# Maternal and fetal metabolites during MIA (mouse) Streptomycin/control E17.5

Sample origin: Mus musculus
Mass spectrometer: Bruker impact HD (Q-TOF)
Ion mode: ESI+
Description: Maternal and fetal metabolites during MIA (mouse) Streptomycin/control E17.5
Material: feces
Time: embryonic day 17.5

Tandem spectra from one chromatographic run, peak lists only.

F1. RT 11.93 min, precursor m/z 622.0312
109.0984,"52"
149.1238,"49"
204.0981,"57"
257.0126,"53"
269.9268,"57"
270.2462,"55"
287.9472,"48"
311.9471,"52"
348.2596,"92"
474.3410,"61"
540.0021,"61"
600.4595,"61"
601.4680,"67"
608.4483,"55"
618.4745,"143"
619.3615,"187"
619.4113,"97"
619.4871,"205"
620.3580,"75"
620.4311,"49"
620.5094,"63"
622.0270,"1000"

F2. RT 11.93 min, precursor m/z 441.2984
78.9728,"48"
93.0700,"54"
109.1063,"46"
121.1003,"43"
140.0414,"59"
179.0723,"74"
181.9684,"49"
184.1455,"43"
191.1441,"43"
213.1331,"63"
254.8737,"66"
257.2340,"46"
268.1792,"53"
299.2553,"49"
315.1590,"83"
316.1581,"81"
332.2398,"54"
349.2053,"49"
395.3670,"81"
422.1960,"51"
439.3835,"89"
441.2951,"1000"

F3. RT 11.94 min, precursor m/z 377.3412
85.0997,"21"
88.1060,"19"
95.0855,"18"
111.0426,"71"
121.1016,"21"
132.0925,"21"
136.1228,"21"
151.1432,"16"
152.0838,"15"
153.1282,"18"
179.1426,"18"
198.0372,"14"
199.1489,"24"
265.2077,"18"
281.6900,"21"
324.3020,"17"
329.8888,"14"
361.2274,"23"
375.2452,"27"
375.3622,"22"
375.4330,"25"
377.3418,"1000"

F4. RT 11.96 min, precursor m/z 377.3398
85.1013,"27"
106.9511,"27"
111.0373,"27"
122.0254,"26"
142.1249,"38"
147.1143,"30"
156.1421,"27"
165.1656,"33"
167.9660,"41"
182.1075,"28"
200.9906,"33"
243.2143,"29"
247.0925,"33"
253.1866,"28"
296.3007,"36"
315.6914,"53"
317.1689,"29"
327.2301,"30"
353.0944,"26"
354.7287,"27"
370.1453,"31"
377.3409,"1000"

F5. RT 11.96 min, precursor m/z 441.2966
122.0932,"38"
149.1330,"109"
151.1529,"57"
159.1003,"44"
159.1200,"62"
163.1151,"55"
163.1405,"52"
165.0924,"37"
173.0246,"38"
187.1456,"48"
205.1985,"43"
206.1153,"37"
291.2010,"36"
313.2729,"38"
374.9679,"39"
385.3974,"42"
399.2747,"39"
421.3914,"54"
421.4294,"54"
422.2254,"39"
439.3865,"125"
441.3010,"1000"

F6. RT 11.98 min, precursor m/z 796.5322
117.0902,"280"
146.1095,"90"
175.1326,"340"
184.0734,"84"
204.1539,"127"
233.1756,"262"
238.2569,"80"
252.2683,"1000"
253.2721,"132"
254.2814,"89"
270.2791,"114"
282.2834,"74"
286.0644,"283"
350.2474,"104"
494.2894,"685"
495.2872,"159"
536.5067,"167"
538.5209,"123"
778.5335,"91"
793.4935,"216"
793.5798,"81"
796.5345,"720"

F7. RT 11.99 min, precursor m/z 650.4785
95.0818,"24"
113.1322,"31"
135.1168,"29"
167.1151,"26"
177.0556,"25"
210.0718,"46"
266.1250,"25"
308.2965,"26"
326.3104,"26"
509.4560,"1000"
510.4622,"334"
511.4602,"49"
552.5335,"85"
553.5406,"25"
630.4713,"37"
646.9332,"51"
647.4595,"72"
647.5225,"46"
647.7557,"34"
648.4409,"28"
648.4890,"49"
650.4769,"259"

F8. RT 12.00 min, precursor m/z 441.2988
79.0498,"55"
135.1209,"57"
137.1315,"65"
143.0928,"55"
147.1201,"69"
159.1152,"112"
171.0072,"61"
191.1664,"61"
207.1719,"81"
217.1952,"65"
219.2129,"52"
233.1858,"66"
273.2313,"54"
313.2729,"54"
315.1600,"69"
315.2717,"134"
348.7098,"54"
431.8350,"68"
439.3073,"81"
439.3545,"86"
439.3957,"127"
441.2955,"1000"

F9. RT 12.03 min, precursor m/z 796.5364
117.0914,"313"
175.1317,"293"
204.1588,"106"
233.1742,"198"
238.2607,"128"
252.2681,"758"
253.2714,"182"
270.2784,"135"
286.0686,"179"
291.2278,"134"
349.2495,"156"
480.2797,"122"
494.2856,"413"
495.2839,"187"
536.5079,"424"
537.5103,"147"
538.5223,"185"
539.5339,"129"
793.4927,"220"
793.5599,"125"
794.4849,"128"
796.5374,"1000"

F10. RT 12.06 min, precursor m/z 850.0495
156.9770,"65"
195.0033,"96"
245.9335,"170"
247.9295,"57"
339.9336,"51"
387.2923,"68"
433.2575,"55"
441.2892,"103"
451.9591,"80"
492.1971,"51"
675.9923,"52"
696.5173,"64"
807.9971,"1000"
809.0040,"226"
811.0788,"54"
832.6248,"62"
833.4970,"65"
846.5833,"67"
846.6420,"61"
847.5806,"55"
847.6331,"68"
850.0575,"314"

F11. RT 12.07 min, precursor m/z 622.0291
95.0876,"103"
135.1165,"112"
243.9392,"124"
248.9147,"107"
264.2775,"100"
270.2424,"138"
279.2294,"126"
339.2838,"105"
349.2641,"110"
373.9619,"100"
413.9845,"107"
515.3243,"157"
524.5020,"243"
538.0077,"100"
540.0206,"126"
618.4765,"172"
619.3671,"475"
619.4939,"458"
620.3873,"193"
620.4684,"200"
620.5254,"131"
622.0322,"1000"

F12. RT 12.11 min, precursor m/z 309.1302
87.0432,"88"
151.0714,"128"
164.9679,"96"
185.0245,"72"
197.0303,"88"
201.8525,"104"
227.0674,"100"
251.1272,"96"
255.9067,"64"
270.2801,"132"
271.2736,"76"
289.0397,"92"
291.2010,"72"
307.1824,"136"
307.2956,"80"
309.1325,"1000"

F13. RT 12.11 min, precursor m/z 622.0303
125.0000,"59"
186.9706,"55"
246.9634,"83"
247.9295,"85"
322.3235,"55"
348.2540,"104"
381.1364,"60"
393.9549,"64"
413.9725,"104"
455.9912,"62"
524.5120,"131"
540.0040,"135"
601.4583,"79"
602.5270,"90"
618.4225,"88"
618.5045,"74"
619.3808,"270"
619.4851,"107"
620.3734,"192"
620.4733,"121"
620.5259,"88"
622.0261,"1000"

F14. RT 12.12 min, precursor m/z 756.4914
87.0441,"164"
184.0713,"43"
202.1457,"17"
203.1271,"47"
255.1542,"21"
261.1671,"20"
371.2379,"19"
457.2737,"17"
518.4889,"18"
704.9761,"22"
705.4330,"18"
711.9911,"20"
733.4893,"83"
733.9804,"42"
735.0049,"18"
753.0397,"17"
753.5286,"22"
753.5623,"21"
754.0126,"222"
754.5200,"85"
754.6411,"19"
756.4958,"1000"

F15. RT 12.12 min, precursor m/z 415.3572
91.0549,"57"
107.0852,"65"
139.0368,"81"
149.0231,"203"
151.0738,"1000"
152.0770,"139"
167.0690,"57"
177.0896,"134"
187.1113,"67"
190.9022,"77"
191.1098,"89"
191.1420,"57"
205.1223,"115"
207.0998,"62"
277.1461,"60"
325.8129,"60"
345.2932,"65"
380.3826,"72"
409.7610,"84"
413.3210,"153"
413.4053,"65"
415.3589,"667"

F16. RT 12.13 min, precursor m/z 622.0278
95.0870,"98"
174.0689,"70"
175.0756,"72"
175.1277,"88"
212.1046,"76"
253.0929,"70"
312.2924,"70"
335.2251,"110"
338.2805,"152"
393.9747,"98"
414.2962,"74"
415.9369,"88"
415.9685,"82"
540.0023,"188"
601.5303,"106"
618.5152,"168"
619.3652,"323"
619.4708,"156"
619.5051,"182"
620.4355,"250"
620.4785,"92"
622.0267,"1000"

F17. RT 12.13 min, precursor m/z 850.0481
142.9368,"72"
195.0024,"77"
212.9163,"85"
286.0721,"87"
299.9207,"112"
338.9377,"79"
369.3167,"104"
437.1905,"77"
441.2977,"81"
507.2764,"101"
517.2980,"99"
563.9522,"83"
675.9677,"147"
807.9963,"1000"
808.5216,"97"
809.0128,"182"
846.0980,"124"
846.6007,"99"
847.5697,"184"
847.7131,"81"
847.9943,"87"
850.0502,"706"

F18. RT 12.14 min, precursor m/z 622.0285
95.0806,"61"
137.0961,"53"
145.0987,"64"
185.1570,"72"
210.9200,"75"
371.0762,"53"
393.9727,"71"
427.3645,"56"
475.9854,"87"
524.4974,"63"
525.5166,"61"
540.0012,"85"
605.4672,"53"
618.4086,"53"
618.5054,"273"
619.3510,"244"
619.4137,"85"
619.5070,"151"
620.3673,"132"
620.4496,"101"
620.4940,"136"
622.0304,"1000"

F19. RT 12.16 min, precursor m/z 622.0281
75.0445,"71"
180.1849,"71"
197.0822,"94"
245.2278,"83"
270.9825,"71"
289.9407,"114"
304.0142,"73"
343.1109,"85"
349.2639,"108"
393.9631,"85"
455.9813,"91"
564.2319,"85"
579.4238,"98"
618.4847,"274"
618.5053,"268"
619.3578,"406"
619.4330,"126"
619.5205,"315"
620.3716,"335"
620.4567,"154"
620.5156,"122"
622.0297,"1000"

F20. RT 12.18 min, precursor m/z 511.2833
97.1016,"61"
133.0850,"50"
142.9376,"1000"
143.9327,"48"
158.1047,"54"
160.9441,"115"
186.0882,"50"
211.2013,"48"
250.2536,"74"
282.9941,"74"
299.2453,"67"
300.2898,"60"
341.3082,"50"
347.9704,"50"
379.0728,"52"
470.9853,"47"
498.3293,"52"
509.2784,"60"
509.3766,"52"
509.4503,"138"
509.5391,"58"
511.2758,"67"

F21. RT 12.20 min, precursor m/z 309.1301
122.0071,"132"
135.9306,"80"
137.1364,"66"
153.0019,"52"
179.1798,"80"
186.8819,"73"
191.0951,"132"
198.0199,"90"
233.0575,"122"
236.9256,"56"
237.1081,"83"
239.2040,"42"
254.2896,"76"
268.3076,"104"
270.2767,"87"
271.2841,"97"
275.2036,"87"
280.1552,"101"
289.1793,"73"
301.9091,"80"
307.3014,"49"
309.1324,"1000"

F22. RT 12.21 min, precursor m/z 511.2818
123.1161,"58"
138.1012,"52"
142.9090,"56"
142.9371,"1000"
144.9385,"42"
160.9482,"87"
186.1358,"45"
271.2054,"58"
280.2422,"47"
313.2935,"44"
317.7962,"44"
341.3132,"73"
410.3111,"51"
411.3643,"44"
449.8195,"45"
466.3860,"68"
473.6975,"44"
478.4648,"45"
481.2950,"61"
509.2517,"44"
509.4019,"75"
509.4569,"110"

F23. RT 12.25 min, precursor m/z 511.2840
133.0871,"69"
142.9384,"1000"
144.9214,"74"
160.9457,"110"
161.1307,"79"
161.9474,"60"
162.9434,"81"
233.1472,"60"
239.1149,"57"
243.2221,"79"
255.1562,"60"
261.2316,"60"
301.1624,"67"
340.2436,"76"
397.3771,"57"
424.3268,"57"
440.3583,"64"
455.3871,"62"
467.2615,"69"
508.2160,"98"
509.4648,"184"
511.2817,"399"

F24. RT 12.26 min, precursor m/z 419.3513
125.0585,"27"
127.1498,"19"
149.0242,"76"
153.0538,"569"
154.0580,"20"
419.3499,"1000"

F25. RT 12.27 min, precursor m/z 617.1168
191.9935,"54"
207.0302,"52"
223.0616,"79"
224.0570,"67"
225.0435,"140"
226.0437,"60"
267.9362,"58"
297.0793,"60"
299.0599,"150"
300.0647,"93"
301.0591,"57"
357.0665,"104"
359.0630,"59"
600.4967,"84"
613.4864,"57"
614.4132,"262"
614.4824,"55"
614.9290,"67"
615.4136,"145"
615.4617,"172"
615.5151,"123"
617.1176,"1000"

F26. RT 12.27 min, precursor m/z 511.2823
142.9380,"1000"
151.1445,"55"
155.0063,"67"
160.9478,"53"
169.0261,"43"
184.2123,"50"
220.0024,"47"
252.1052,"52"
283.1786,"45"
311.1729,"47"
340.2992,"47"
372.1726,"50"
469.3156,"50"
487.3138,"53"
489.8005,"52"
504.3725,"57"
505.2871,"71"
507.9943,"52"
508.5544,"52"
509.3276,"67"
509.4560,"122"
511.2833,"279"

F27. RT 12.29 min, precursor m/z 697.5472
107.0875,"72"
125.0949,"62"
128.9691,"75"
133.1010,"73"
175.1343,"93"
264.2650,"156"
279.2271,"81"
282.2792,"166"
464.2166,"65"
466.3607,"77"
520.5165,"114"
523.3889,"64"
553.4899,"65"
554.5033,"77"
599.5145,"143"
682.5531,"68"
694.5063,"168"
695.1845,"65"
695.4959,"163"
695.5394,"73"
695.9439,"96"
697.5435,"1000"

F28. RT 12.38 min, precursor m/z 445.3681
95.0842,"234"
104.9916,"193"
139.0778,"269"
163.1429,"171"
167.1090,"98"
168.0703,"92"
175.1123,"89"
177.1594,"114"
189.1294,"177"
193.0816,"152"
209.1989,"108"
218.1596,"152"
269.1136,"95"
285.9600,"92"
287.9732,"101"
307.3053,"104"
374.2226,"130"
399.2464,"104"
424.2820,"114"
443.2677,"92"
443.3118,"1000"
445.3641,"753"

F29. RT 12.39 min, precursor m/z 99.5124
88.0042,"417"
96.8967,"667"
97.0098,"1000"

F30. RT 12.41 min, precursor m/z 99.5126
92.9488,"116"
97.0097,"1000"
